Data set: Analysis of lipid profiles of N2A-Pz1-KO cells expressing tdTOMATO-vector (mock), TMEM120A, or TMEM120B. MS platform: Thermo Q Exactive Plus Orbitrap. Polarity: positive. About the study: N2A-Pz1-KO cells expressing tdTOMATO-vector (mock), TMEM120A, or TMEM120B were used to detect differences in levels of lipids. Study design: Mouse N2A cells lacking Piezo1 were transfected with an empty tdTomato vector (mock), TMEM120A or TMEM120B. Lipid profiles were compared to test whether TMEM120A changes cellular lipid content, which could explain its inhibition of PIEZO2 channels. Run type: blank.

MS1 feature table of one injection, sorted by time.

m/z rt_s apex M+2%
344.228 859 2.6e4 -
567.914 859 2.1e4 -
311.294 859 1.8e4 -
372.166 859 1.3e4 -
610.624 859 4.6e4 -
793.665 859 2.9e4 -
559.437 859 2.5e4 -
567.440 859 2.2e4 -
422.383 859 1.3e4 -
424.451 860 1.8e4 -
584.473 860 1.7e4 -
389.215 860 1.4e4 -
563.389 860 1.3e4 -
588.551 860 3.4e4 -
463.487 860 1.5e4 -
359.206 860 1.4e4 -
628.511 861 5.3e4 -
1145.347 861 3.5e4 -
729.606 861 3.0e4 -
757.548 861 2.0e4 -
413.362 861 1.6e4 -
436.240 861 1.6e4 -
958.670 861 1.4e4 -
567.573 861 4.3e4 -
615.497 861 1.6e4 -
536.540 861 1.4e4 -
467.445 862 2.4e4 -
606.618 862 2.0e4 -
310.230 862 1.8e4 -
611.543 862 1.4e4 -
400.378 862 1.4e4 -
1144.346 862 3.2e4 -
664.021 862 1.6e4 -
426.263 862 1.5e4 -
344.315 862 1.4e4 -
346.331 862 1.4e4 -
595.944 863 3.5e4 -
1146.346 863 3.3e4 -
567.914 863 2.7e4 -
629.515 863 2.7e4 -
702.249 863 2.4e4 -
620.633 863 2.2e4 -
519.438 863 2.1e4 -
726.285 863 2.1e4 -
428.381 863 1.8e4 -
366.139 863 1.4e4 -
668.693 863 2.7e4 -
484.472 863 2.6e4 -
541.407 863 2.3e4 -
432.280 863 1.8e4 -
310.201 863 1.4e4 -
515.486 864 1.8e4 -
794.669 864 1.6e4 -
381.409 864 1.5e4 -
316.248 864 1.4e4 -
477.502 864 1.4e4 -
383.330 864 1.3e4 -
391.354 864 3.7e4 -
598.540 864 3.1e4 -
520.471 864 2.3e4 -
550.555 864 1.6e4 -
806.734 865 4.7e4 -
610.540 865 3.8e4 -
838.233 865 1.4e4 -
505.534 865 1.7e4 -
539.503 865 1.6e4 -
509.492 865 1.6e4 -
567.913 866 2.9e4 -
861.271 866 2.7e4 -
844.743 866 2.5e4 -
310.230 866 1.6e4 -
517.211 866 1.4e4 -
742.618 866 4.9e4 -
533.528 866 2.5e4 -
436.459 866 2.2e4 -
422.383 866 1.7e4 -
446.238 866 1.5e4 -
436.254 866 1.4e4 -
902.318 867 3.0e4 -
545.526 867 1.7e4 -
860.271 867 3.8e4 -
626.607 867 1.9e4 -
479.372 867 1.8e4 -
904.317 867 1.7e4 -
364.341 867 1.6e4 -
435.456 868 5.4e4 -
542.587 868 2.9e4 -
359.206 868 1.8e4 -
426.306 868 1.6e4 -
428.381 868 1.5e4 -
542.550 868 1.9e4 -
561.521 868 1.7e4 -
586.576 868 1.6e4 -
407.424 869 3.5e4 -
903.318 869 2.4e4 -
862.269 869 2.3e4 -
555.422 869 1.7e4 -
747.574 869 1.6e4 -
762.592 869 1.5e4 -
642.527 869 5.4e4 -
561.558 869 3.9e4 -
556.566 869 3.0e4 -
449.360 869 1.7e4 -
533.454 869 1.6e4 -
531.445 869 1.6e4 -
410.347 869 1.6e4 -
363.228 869 1.4e4 -
719.522 869 1.4e4 -
656.543 870 3.8e4 -
542.514 870 2.4e4 -
557.606 870 2.2e4 -
353.341 870 1.6e4 -
493.497 871 5.6e4 -
547.542 871 2.5e4 -
400.350 871 1.7e4 -
648.010 871 2.8e4 -
540.571 871 2.3e4 -
547.506 871 2.1e4 -
325.310 871 1.4e4 -
556.602 872 5.8e4 -
396.103 872 2.0e4 -
776.268 872 1.9e4 -
417.376 872 1.7e4 -
600.480 872 1.4e4 -
441.393 872 1.4e4 -
498.487 872 2.0e4 -
534.487 872 1.9e4 -
533.490 872 1.9e4 -
656.618 872 1.8e4 -
314.341 872 1.7e4 -
634.649 872 1.5e4 -
585.952 872 1.5e4 -
881.752 873 2.6e4 -
494.501 873 2.0e4 -
322.186 873 1.4e4 -
570.581 873 4.3e4 -
522.532 873 1.5e4 -
607.958 874 2.3e4 -
601.523 874 2.2e4 -
617.511 874 1.6e4 -
507.513 874 5.0e4 -
524.540 874 4.8e4 -
539.559 874 3.2e4 -
761.589 874 2.9e4 -
670.634 874 2.3e4 -
380.336 874 2.1e4 -
743.622 874 2.1e4 -
381.408 874 1.7e4 -
494.565 874 1.5e4 -
358.310 874 1.5e4 -
828.691 874 1.4e4 -
394.300 874 1.3e4 -
567.913 875 2.7e4 -
554.586 875 2.4e4 -
552.507 875 2.3e4 -
609.637 875 1.4e4 -
450.430 875 5.3e4 -
335.880 876 2.3e4 -
934.290 876 2.3e4 -
420.295 876 2.0e4 -
571.585 876 1.9e4 -
618.980 876 1.4e4 -
608.633 876 3.0e4 -
337.329 876 1.7e4 -
394.243 876 1.6e4 -
612.556 877 5.5e4 -
462.430 877 3.5e4 -
383.330 877 1.7e4 -
639.659 877 1.7e4 -
526.482 877 1.5e4 -
521.529 877 3.8e4 -
935.290 877 2.1e4 -
605.511 877 2.0e4 -
342.336 877 1.7e4 -
976.336 877 1.5e4 -
473.431 877 1.5e4 -
370.331 878 2.4e4 -
912.253 878 1.6e4 -
568.566 878 3.2e4 -
623.652 878 1.9e4 -
549.560 878 1.6e4 -
495.477 879 1.4e4 -
494.411 879 1.4e4 -
600.555 879 5.8e4 -
595.943 879 4.2e4 -
565.518 879 2.1e4 -
684.395 879 1.7e4 -
695.721 880 5.1e4 -
579.926 880 2.3e4 -
442.124 880 2.1e4 -
692.654 880 2.0e4 -
445.408 880 1.6e4 -
381.217 880 2.6e4 -
404.235 880 2.4e4 -
409.403 880 1.6e4 -
614.496 880 1.5e4 -
490.264 881 2.6e4 -
670.558 881 2.4e4 -
450.357 881 2.2e4 -
772.665 881 1.9e4 -
408.309 881 1.6e4 -
523.508 881 1.6e4 -
638.571 881 4.3e4 -
636.665 881 3.1e4 -
610.613 881 2.6e4 -
464.490 881 2.3e4 -
614.534 881 2.0e4 -
430.389 881 2.0e4 -
587.468 881 1.7e4 -
618.980 881 1.6e4 -
372.165 881 1.5e4 -
512.503 882 2.9e4 -
611.952 882 2.7e4 -
590.948 882 2.4e4 -
531.445 882 1.9e4 -
324.237 882 1.8e4 -
512.467 882 1.6e4 -
482.529 882 5.1e4 -
632.596 882 4.6e4 -
556.529 882 2.7e4 -
650.571 882 2.6e4 -
595.604 882 2.5e4 -
395.424 882 2.4e4 -
302.196 882 2.2e4 -
956.770 882 1.5e4 -
580.493 883 3.1e4 -
388.254 883 2.6e4 -
446.238 883 2.3e4 -
608.524 883 2.3e4 -
600.480 883 2.1e4 -
626.571 883 2.0e4 -
436.253 883 1.8e4 -
359.206 883 1.8e4 -
318.191 883 1.8e4 -
639.659 883 1.6e4 -
552.534 883 1.5e4 -
617.979 883 4.2e4 -
761.219 883 3.2e4 -
448.254 883 3.1e4 -
545.457 883 2.9e4 -
664.586 883 2.2e4 -
496.508 883 2.2e4 -
578.586 883 1.9e4 -
569.432 884 5.8e4 -
599.464 884 5.1e4 -
684.649 884 4.2e4 -
586.464 884 3.9e4 -
770.649 884 3.9e4 -
849.290 884 3.2e4 -
638.436 884 2.7e4 -
533.529 884 2.5e4 -
445.917 884 2.3e4 -
423.455 884 2.3e4 -
484.254 885 4.4e4 -
635.461 885 2.8e4 -
402.357 885 2.3e4 -
676.695 885 2.2e4 -
374.326 885 2.1e4 -
658.509 885 1.7e4 -
989.282 885 5.7e4 -
575.575 885 3.0e4 -
592.512 885 2.8e4 -
584.473 885 2.3e4 -
529.888 885 2.1e4 -
312.253 885 1.9e4 -
561.506 885 1.7e4 -
430.243 886 2.7e4 -
494.411 886 1.9e4 -
565.501 886 4.5e4 -
473.398 886 4.5e4 -
533.483 886 2.9e4 -
985.273 886 2.9e4 -
740.639 886 2.8e4 -
570.436 886 2.5e4 -
328.321 886 2.3e4 -
456.140 886 2.2e4 -
428.381 886 1.7e4 -
407.009 886 1.4e4 -
591.553 887 5.3e4 -
595.946 887 4.0e4 -
560.503 887 4.0e4 -
616.577 887 3.6e4 -
600.467 887 3.6e4 -
556.441 887 3.3e4 -
398.373 887 3.1e4 -
382.316 887 2.5e4 -
336.310 887 2.5e4 -
321.315 887 2.5e4 -
305.251 887 2.1e4 -
580.538 887 4.4e4 -
655.001 887 3.2e4 -
540.447 887 2.8e4 -
417.376 887 2.1e4 -
371.101 887 2.0e4 -
442.300 887 1.7e4 -
358.310 887 1.6e4 -
789.620 888 2.5e4 -
450.357 888 2.1e4 -
364.341 888 2.0e4 -
600.480 888 1.8e4 -
554.967 888 1.7e4 -
381.282 888 4.4e4 -
920.310 888 4.0e4 46
354.178 888 2.8e4 -
640.623 888 2.1e4 -
408.309 888 2.1e4 -
486.451 888 2.1e4 -
446.347 888 1.6e4 -
561.916 889 3.9e4 -
698.665 889 3.3e4 -
698.628 889 2.7e4 -
344.227 889 2.1e4 -
1029.790 889 3.9e4 -
380.336 889 2.4e4 -
636.555 889 2.0e4 -
536.548 889 1.8e4 -
335.880 889 1.7e4 -
483.440 889 1.6e4 -
479.372 889 1.5e4 -
633.506 890 2.9e4 -
374.326 890 2.1e4 -
494.565 890 2.0e4 -
1026.291 890 5.3e4 -
436.399 890 2.3e4 -
396.103 890 1.9e4 -
494.529 890 1.8e4 -
356.315 890 1.6e4 -
616.566 891 3.4e4 -
584.633 891 3.1e4 -
678.036 891 2.9e4 -
599.652 891 2.9e4 -
630.581 891 2.9e4 -
613.632 891 2.1e4 -
477.502 891 5.4e4 -
552.446 891 5.1e4 -
603.605 891 3.0e4 -
540.535 891 2.9e4 -
355.284 891 2.7e4 -
608.524 891 2.3e4 -
712.644 891 2.2e4 -
570.545 891 2.1e4 -
370.331 891 2.0e4 -
409.440 891 1.6e4 -
437.345 892 1.6e4 -
394.243 892 1.4e4 -
1063.301 892 4.1e4 -
582.581 892 1.9e4 -
538.881 892 1.7e4 -
337.329 892 1.7e4 -
598.613 893 3.8e4 -
449.471 893 3.3e4 -
392.373 893 2.1e4 -
1100.311 893 3.2e4 -
652.004 893 2.9e4 -
319.226 893 2.3e4 -
1104.310 893 2.2e4 -
654.639 893 2.2e4 -
519.513 893 1.8e4 -
474.379 893 1.8e4 -
301.177 893 1.5e4 -
668.654 894 3.2e4 -
724.488 894 2.7e4 -
596.634 894 2.2e4 -
589.552 894 1.6e4 -
535.544 894 4.5e4 -
612.628 895 4.2e4 -
554.550 895 2.7e4 -
544.493 895 2.5e4 -
462.369 895 2.3e4 -
400.350 895 1.4e4 -
549.559 895 5.1e4 -
567.915 895 4.1e4 -
628.586 895 3.2e4 -
414.269 895 2.0e4 -
618.979 895 1.9e4 -
994.328 895 1.8e4 -
442.300 895 1.8e4 -
369.383 895 1.3e4 -
640.587 896 3.7e4 -
664.695 896 3.4e4 -
706.067 896 2.3e4 -
420.295 896 2.3e4 -
582.618 896 2.3e4 -
358.310 896 2.0e4 -
364.341 896 1.8e4 -
923.771 896 1.6e4 -
315.252 896 1.5e4 -
650.680 896 2.8e4 -
595.621 896 2.4e4 -
417.376 896 1.9e4 -
410.240 897 3.3e4 -
596.597 897 3.2e4 -
766.534 897 2.3e4 -
312.253 897 2.1e4 -
612.555 897 1.7e4 -
536.576 897 2.5e4 -
445.408 897 1.6e4 -
422.383 897 1.4e4 -
490.461 898 1.7e4 -
359.206 898 1.6e4 -
